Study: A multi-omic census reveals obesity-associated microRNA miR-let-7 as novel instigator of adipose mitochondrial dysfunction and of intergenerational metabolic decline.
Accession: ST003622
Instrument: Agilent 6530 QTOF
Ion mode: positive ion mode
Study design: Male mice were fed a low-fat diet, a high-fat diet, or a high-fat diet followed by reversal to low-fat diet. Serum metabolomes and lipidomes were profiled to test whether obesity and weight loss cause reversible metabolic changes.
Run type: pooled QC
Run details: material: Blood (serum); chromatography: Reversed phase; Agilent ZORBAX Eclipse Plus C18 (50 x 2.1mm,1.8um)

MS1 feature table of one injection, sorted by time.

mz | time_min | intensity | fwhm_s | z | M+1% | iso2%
232.023 | 1.78 | 1.1e3 | 3 | - | - | -
111.014 | 1.79 | 1.2e3 | 4 | - | - | -
263.073 | 1.79 | 1.7e3 | 5 | - | - | -
291.103 | 1.79 | 1.1e3 | 3 | - | - | -
466.035 | 1.79 | 9.9e2 | 3 | - | - | -
419.168 | 1.80 | 1.6e3 | 3 | - | - | -
324.994 | 1.80 | 1.1e3 | 2 | - | - | -
142.948 | 1.80 | 1.1e3 | 3 | - | - | -
220.064 | 1.80 | 8.7e2 | 3 | - | - | -
443.056 | 1.80 | 8.7e2 | 3 | - | - | -
164.004 | 1.80 | 8.6e2 | 4 | - | - | -
154.084 | 1.80 | 5.5e3 | 2 | - | - | -
304.047 | 1.80 | 3.9e3 | 3 | 1 | 26 | -
174.124 | 1.80 | 3.4e3 | 3 | - | - | -
414.095 | 1.80 | 2.2e3 | 3 | - | - | -
406.103 | 1.80 | 1.6e3 | 3 | - | - | -
405.180 | 1.80 | 1.5e3 | 3 | - | - | -
257.003 | 1.80 | 1.5e3 | 4 | - | - | -
456.116 | 1.80 | 1.2e3 | 2 | - | - | -
444.056 | 1.80 | 1.0e3 | 2 | - | - | -
536.274 | 1.80 | 9.6e2 | 2 | - | - | -
379.045 | 1.81 | 4.7e3 | 3 | - | - | -
288.076 | 1.81 | 4.0e3 | 3 | - | - | -
259.027 | 1.81 | 2.8e3 | 3 | - | - | -
119.034 | 1.81 | 2.4e3 | 3 | - | - | -
435.140 | 1.81 | 2.1e3 | 3 | - | - | -
427.160 | 1.81 | 2.0e3 | 3 | - | - | -
215.982 | 1.81 | 1.8e3 | 5 | - | - | -
353.091 | 1.81 | 1.8e3 | 3 | - | - | -
69.071 | 1.81 | 1.7e3 | 3 | - | - | -
73.029 | 1.81 | 1.6e3 | 4 | - | - | -
115.075 | 1.81 | 1.3e3 | 3 | - | - | -
55.019 | 1.81 | 1.2e3 | 4 | - | - | -
523.206 | 1.81 | 1.1e3 | 2 | - | - | -
219.024 | 1.81 | 9.7e2 | 4 | - | - | -
287.976 | 1.81 | 9.6e2 | 3 | - | - | -
141.016 | 1.81 | 4.6e3 | 4 | - | - | -
176.065 | 1.81 | 3.0e3 | 2 | - | - | -
175.118 | 1.81 | 2.0e3 | 4 | - | - | -
408.002 | 1.81 | 1.7e3 | 3 | - | - | -
